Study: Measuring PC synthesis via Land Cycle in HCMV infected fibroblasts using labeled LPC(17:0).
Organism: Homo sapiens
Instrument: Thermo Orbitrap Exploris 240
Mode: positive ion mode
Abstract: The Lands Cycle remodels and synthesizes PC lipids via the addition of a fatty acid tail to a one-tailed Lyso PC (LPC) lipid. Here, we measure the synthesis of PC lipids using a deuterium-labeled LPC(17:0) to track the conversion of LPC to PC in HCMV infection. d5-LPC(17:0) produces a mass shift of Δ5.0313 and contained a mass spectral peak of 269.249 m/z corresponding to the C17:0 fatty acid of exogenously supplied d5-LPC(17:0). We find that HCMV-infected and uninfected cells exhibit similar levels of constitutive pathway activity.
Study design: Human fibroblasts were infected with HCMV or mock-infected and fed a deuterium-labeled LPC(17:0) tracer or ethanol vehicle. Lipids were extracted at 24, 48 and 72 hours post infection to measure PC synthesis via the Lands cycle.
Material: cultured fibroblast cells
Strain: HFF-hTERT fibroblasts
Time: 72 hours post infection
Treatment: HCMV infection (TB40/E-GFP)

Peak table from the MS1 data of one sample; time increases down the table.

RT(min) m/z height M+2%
5.04 555.325 1.2e5 -
5.04 492.324 8.0e4 -
5.05 532.340 6.6e5 -
5.05 533.501 9.7e4 -
5.06 574.386 1.1e5 -
5.07 391.321 2.0e5 -
5.07 324.326 8.0e4 -
5.08 554.322 3.6e5 -
5.08 637.305 2.7e5 -
5.08 654.332 1.9e5 -
5.08 425.290 1.7e5 -
5.08 576.304 1.6e5 -
5.08 508.376 1.4e5 -
5.08 418.295 1.3e5 -
5.08 738.426 1.2e5 -
5.08 465.282 1.1e5 -
5.08 323.256 1.1e5 -
5.08 427.389 8.7e4 -
5.08 668.449 8.4e4 -
5.08 326.342 7.6e4 -
5.09 511.520 6.2e5 7
5.09 579.426 7.6e4 -
5.09 314.305 7.3e4 -
5.10 496.421 1.7e5 -
5.11 367.332 3.4e5 -
5.11 336.326 3.2e5 -
5.11 508.340 2.3e5 -
5.11 326.305 1.8e5 -
5.11 530.322 1.6e5 -
5.12 526.288 2.9e5 -
5.12 367.321 1.5e5 -
5.12 726.492 1.2e5 -
5.12 552.304 7.6e4 -
5.12 774.594 7.3e4 -
5.13 504.306 6.3e5 5
5.13 354.337 3.9e5 -
5.13 376.319 1.6e5 -
5.13 455.457 1.5e5 -
5.13 400.359 1.1e5 -
5.13 580.494 7.7e4 -
5.14 509.343 7.3e4 -
5.15 341.305 2.0e5 -
5.15 251.047 1.7e5 -
5.15 608.522 1.2e5 -
5.15 730.567 9.5e4 -
5.15 337.329 7.6e4 -
5.15 835.240 7.1e4 -
5.16 441.280 1.3e5 -
5.16 391.203 9.1e4 -
5.17 378.266 2.2e5 -
5.17 452.395 1.3e5 -
5.17 560.334 1.3e5 -
5.17 221.226 1.2e5 -
5.17 341.269 1.0e5 -
5.17 396.277 9.6e4 -
5.18 535.397 7.6e5 5
5.18 686.573 6.6e5 8
5.18 357.281 5.2e5 -
5.18 458.401 4.5e5 -
5.18 432.405 4.2e5 -
5.18 373.311 4.2e5 -
5.18 415.237 4.1e5 -
5.18 691.529 4.0e5 -
5.18 423.269 3.8e5 -
5.18 546.353 3.5e5 -
5.18 386.399 3.2e5 -
5.18 348.311 2.9e5 -
5.18 423.394 2.8e5 -
5.18 369.240 2.8e5 -
5.18 685.577 2.6e5 -
5.18 769.671 2.4e5 -
5.18 600.520 2.4e5 -
5.18 356.352 2.3e5 -
5.18 422.273 2.3e5 -
5.18 756.652 1.8e5 -
5.18 728.621 1.7e5 -
5.18 702.471 1.6e5 -
5.18 393.278 1.5e5 -
5.18 713.511 1.3e5 -
5.18 717.527 1.2e5 -
5.18 752.507 1.2e5 -
5.18 745.513 1.2e5 -
5.18 572.488 1.1e5 -
5.18 387.327 1.1e5 -
5.18 271.263 1.0e5 -
5.18 708.543 1.0e5 -
5.18 690.532 9.9e4 -
5.18 467.276 9.4e4 -
5.18 502.409 9.3e4 -
5.18 527.291 9.1e4 -
5.18 417.318 8.7e4 -
5.18 700.254 7.9e4 -
5.18 865.674 7.6e4 -
5.18 616.463 7.5e4 -
5.18 720.481 7.4e4 -
5.18 727.550 7.2e4 -
5.18 476.412 7.0e4 -
5.18 796.666 7.0e4 -
5.18 762.219 6.8e4 -
5.19 257.248 8.6e5 -
5.19 401.244 6.5e5 -
5.19 239.237 6.4e5 -
5.19 397.273 4.0e5 -
5.19 709.540 3.5e5 14
5.19 680.450 3.1e5 -
5.19 285.221 2.2e5 -
5.19 416.354 2.0e5 -
5.19 437.219 1.8e5 -
5.19 421.254 1.7e5 -
5.19 483.224 1.5e5 -
5.19 418.314 1.3e5 -
5.19 457.405 1.0e5 -
5.19 550.446 1.0e5 -
5.19 636.423 9.6e4 -
5.19 400.181 9.4e4 -
5.19 415.358 9.1e4 -
5.19 551.212 7.5e4 -
5.19 447.347 6.8e4 -
5.20 388.323 2.7e5 -
5.20 400.248 1.5e5 -
5.20 417.285 9.4e4 -
5.20 613.182 9.3e4 -
5.20 716.529 8.8e4 -
5.20 273.221 7.8e4 -
5.20 438.244 7.4e4 -
5.20 356.297 6.9e4 -
5.21 397.331 2.4e5 -
5.21 634.538 2.0e5 -
5.21 421.309 1.6e5 -
5.21 505.206 1.2e5 -
5.21 356.284 1.1e5 -
5.21 642.515 9.8e4 -
5.21 395.236 7.4e4 -
5.22 247.242 1.4e5 -
5.22 626.234 7.8e4 -
5.23 265.253 4.5e5 -
5.23 550.387 3.5e5 -
5.23 563.551 2.2e5 -
5.23 273.091 2.0e5 -
5.23 537.535 1.2e5 -
5.23 538.538 9.0e4 -
5.23 364.342 7.8e4 -
5.26 304.261 5.3e5 -
5.26 704.487 4.1e5 -
5.26 682.466 1.5e5 -
5.26 598.489 1.2e5 -
5.26 383.400 1.2e5 -
5.26 365.232 1.0e5 -
5.26 445.120 9.1e4 -
5.26 303.232 8.2e4 -
5.27 343.169 1.8e5 -
5.27 706.466 1.3e5 -
5.27 347.316 8.6e4 -
5.28 461.287 1.8e5 -
5.28 534.356 1.4e5 -
5.28 703.539 1.1e5 -
5.28 708.481 1.0e5 -
5.28 540.426 8.2e4 -
5.28 314.305 8.0e4 -
5.28 248.237 7.4e4 -
5.29 554.463 7.6e4 -
5.32 303.289 8.1e5 -
5.32 664.455 2.4e5 -
5.32 379.282 1.9e5 -
5.32 374.290 1.9e5 -
5.32 357.300 1.5e5 -
5.32 439.305 1.5e5 -
5.32 479.298 8.5e4 -
5.32 339.289 8.4e4 -
5.32 726.492 7.5e4 -
5.33 696.481 5.1e5 11
5.33 678.471 4.7e5 -
5.33 440.410 8.9e4 -
5.35 413.324 8.9e5 3
5.35 281.245 2.4e5 -
5.35 492.462 8.6e4 -
5.36 391.342 4.0e5 -
5.36 408.368 1.2e5 -
5.36 681.496 7.4e4 -
5.36 691.474 7.4e4 -
5.37 679.474 1.8e5 -
5.37 390.173 1.7e5 -
5.37 466.329 1.6e5 -
5.37 439.320 1.0e5 -
5.37 297.279 9.8e4 -
5.37 659.482 9.2e4 -
5.39 383.313 1.5e5 -
5.39 637.468 1.1e5 -
5.40 410.472 3.0e5 -
5.40 628.195 8.8e4 32
5.40 408.309 8.6e4 -
5.40 622.516 7.1e4 -
5.41 487.447 2.9e5 -
5.41 378.309 1.3e5 -
5.41 660.359 7.0e4 -
5.42 722.497 3.5e5 9
5.42 392.170 1.6e5 34
5.42 690.471 1.6e5 -
5.42 615.456 1.2e5 -
5.42 356.327 9.8e4 -
5.43 283.263 2.1e5 -
5.43 367.282 1.5e5 -
5.43 593.442 1.3e5 -
5.43 355.284 9.1e4 -
5.43 560.371 8.4e4 -
5.44 369.348 4.1e5 -
5.44 892.558 8.7e4 -
5.44 327.289 8.2e4 -
5.46 419.236 2.2e5 -
5.46 439.340 1.5e5 -
5.46 345.300 7.5e4 -
5.47 270.279 8.8e5 -
5.47 966.630 1.6e5 16
5.47 786.595 9.9e4 -
5.48 425.410 3.4e5 -
5.48 372.347 1.6e5 -
5.48 571.429 1.4e5 -
5.48 328.321 8.6e4 -
5.49 455.335 1.8e5 -
5.49 554.442 1.5e5 -
5.49 415.342 1.0e5 -
5.50 475.303 3.5e5 -
5.50 398.363 2.3e5 -
5.50 379.248 1.6e5 -
5.50 296.295 9.8e4 -
5.50 742.568 8.6e4 -
5.51 990.590 1.7e5 -
5.51 549.416 1.4e5 -
5.51 497.285 1.0e5 -
5.52 453.321 2.8e5 -
5.52 305.245 7.0e4 -
5.53 434.170 8.0e4 -
5.54 493.314 1.8e5 -
5.54 535.254 1.8e5 -
5.54 631.309 1.6e5 -
5.54 303.208 1.3e5 -
5.54 337.272 1.2e5 -
5.54 417.336 1.1e5 -
5.54 698.542 9.3e4 -
5.54 527.403 8.7e4 -
5.54 441.298 8.2e4 -
5.54 274.982 7.7e4 -
5.54 668.400 7.1e4 -
5.55 626.354 8.6e5 9
5.55 710.448 5.8e5 -
5.55 317.305 3.5e5 -
5.55 487.447 3.1e5 -
5.55 356.212 2.7e5 54
5.55 476.431 2.0e5 -
5.55 696.432 1.4e5 -
5.55 392.337 1.1e5 -
5.55 505.390 8.0e4 -
5.55 609.327 7.2e4 -
5.55 327.174 6.9e4 -
5.56 315.232 3.5e5 -
5.56 397.292 3.3e5 -
5.56 530.421 1.2e5 -
5.56 539.551 1.1e5 -
5.56 226.253 7.6e4 -
5.57 654.512 1.4e5 -
5.57 536.371 1.3e5 -
5.57 693.614 1.0e5 -
5.57 453.336 8.6e4 -
5.57 736.512 6.9e4 -
5.57 693.531 6.9e4 -
5.58 567.582 9.3e5 10
5.58 363.251 3.3e5 -
5.58 589.564 1.8e5 -
5.58 341.269 1.6e5 -
5.58 342.337 1.6e5 -
5.58 558.353 8.4e4 -
5.58 550.410 6.9e4 -
5.59 442.389 3.2e5 -
5.59 374.327 9.0e4 -
5.59 528.410 8.9e4 -
5.59 262.253 8.3e4 -
5.59 484.384 7.3e4 -
5.60 431.169 1.7e5 -
5.60 313.205 1.5e5 -
5.60 363.182 1.3e5 -
5.60 706.501 8.1e4 -
5.60 611.492 7.7e4 -
5.61 692.486 5.6e5 -
5.61 724.513 2.8e5 -
5.61 355.252 2.3e5 -
5.61 385.415 1.7e5 -
5.61 295.195 1.4e5 -
5.61 664.455 1.1e5 -
5.61 641.404 1.1e5 -
5.61 311.180 1.1e5 -
5.61 301.211 8.5e4 -
5.61 499.156 8.1e4 -
5.61 674.483 7.6e4 -
5.62 630.421 2.7e5 -
5.62 664.585 2.3e5 -
5.62 531.445 1.5e5 -
5.62 539.321 1.2e5 -
5.62 551.434 9.0e4 -
5.62 334.310 8.5e4 -
5.62 400.342 8.4e4 -
5.62 708.482 8.2e4 -
5.62 520.363 8.0e4 -
5.63 365.303 5.5e5 -
5.63 384.316 1.5e5 -
5.63 213.185 1.2e5 -
5.63 251.164 7.7e4 -
5.63 427.173 6.8e4 -
5.64 385.312 8.2e5 -
5.64 486.432 6.5e5 -
5.64 368.425 6.0e5 -
5.64 406.298 5.6e5 -
5.64 397.272 4.2e5 -
5.64 343.321 4.2e5 -
5.64 812.713 3.9e5 -
5.64 773.587 3.3e5 -
5.64 450.304 3.2e5 -
5.64 714.624 2.8e5 -
5.64 1072.678 2.6e5 -
5.64 421.309 2.4e5 -
5.64 485.436 2.2e5 -
5.64 428.279 2.2e5 -
5.64 552.402 1.9e5 -
5.64 768.634 1.9e5 -
5.64 423.308 1.9e5 -
5.64 613.394 1.8e5 -
5.64 721.490 1.7e5 -
5.64 783.614 1.7e5 -
5.64 415.358 1.6e5 -
5.64 714.515 1.3e5 -
5.64 500.448 1.3e5 -
5.64 719.579 1.3e5 -
5.64 504.443 1.0e5 -
5.64 495.308 1.0e5 -
5.64 458.420 9.4e4 -
5.64 799.721 9.3e4 -
5.64 439.256 8.9e4 -
5.64 423.268 8.5e4 -
5.64 790.602 8.4e4 -
5.64 694.499 8.3e4 -
5.64 345.336 7.9e4 -
5.64 453.225 7.2e4 -
5.65 425.304 7.7e5 -
5.65 741.640 6.5e5 -
5.65 451.300 6.4e5 -
5.65 416.354 5.2e5 -
5.65 825.734 4.5e5 -
5.65 746.595 3.8e5 -
5.65 769.574 3.8e5 -
5.65 769.647 2.9e5 -
5.65 424.308 2.9e5 -
5.65 449.341 2.7e5 -
5.65 750.528 2.5e5 -
5.65 784.682 2.5e5 -
5.65 993.539 2.3e5 -
5.65 653.503 2.2e5 -
5.65 446.345 2.2e5 -
5.65 764.606 2.2e5 -
5.65 418.352 2.1e5 -
5.65 469.311 2.1e5 -
5.65 791.600 2.0e5 -
5.65 767.636 1.8e5 -
5.65 399.327 1.5e5 -
5.65 465.250 1.5e5 -
5.65 443.389 1.3e5 -
5.65 801.577 1.3e5 -
5.65 445.349 1.1e5 -
5.65 528.479 9.6e4 -
5.65 384.327 8.9e4 -
5.65 479.319 8.6e4 -
5.66 444.385 5.5e5 -
5.66 718.502 3.9e5 -
5.66 449.285 3.7e5 -
5.66 688.499 3.1e5 -
5.66 693.455 2.3e5 -
5.66 249.258 2.1e5 -
5.66 809.610 1.8e5 -
5.66 499.217 1.7e5 -
5.66 446.420 1.5e5 -
5.66 298.310 1.5e5 -
5.66 502.446 1.5e5 -
5.66 1065.707 1.4e5 -
5.66 468.315 1.2e5 -
5.66 533.237 1.2e5 -
5.66 517.289 9.1e4 -
5.66 383.331 8.9e4 -
5.66 419.243 7.7e4 -
5.66 473.283 7.1e4 -
5.66 467.350 6.9e4 -
5.68 707.398 8.1e5 -
5.68 429.276 6.8e5 -
5.68 771.574 5.6e5 -
5.68 461.439 4.4e5 -
5.68 744.490 2.9e5 -
5.68 758.505 2.2e5 -
5.68 578.418 1.9e5 -
5.68 568.457 1.9e5 -
5.68 511.255 1.6e5 -
5.68 377.215 1.6e5 -
5.68 429.089 1.3e5 -
5.68 798.719 1.3e5 -
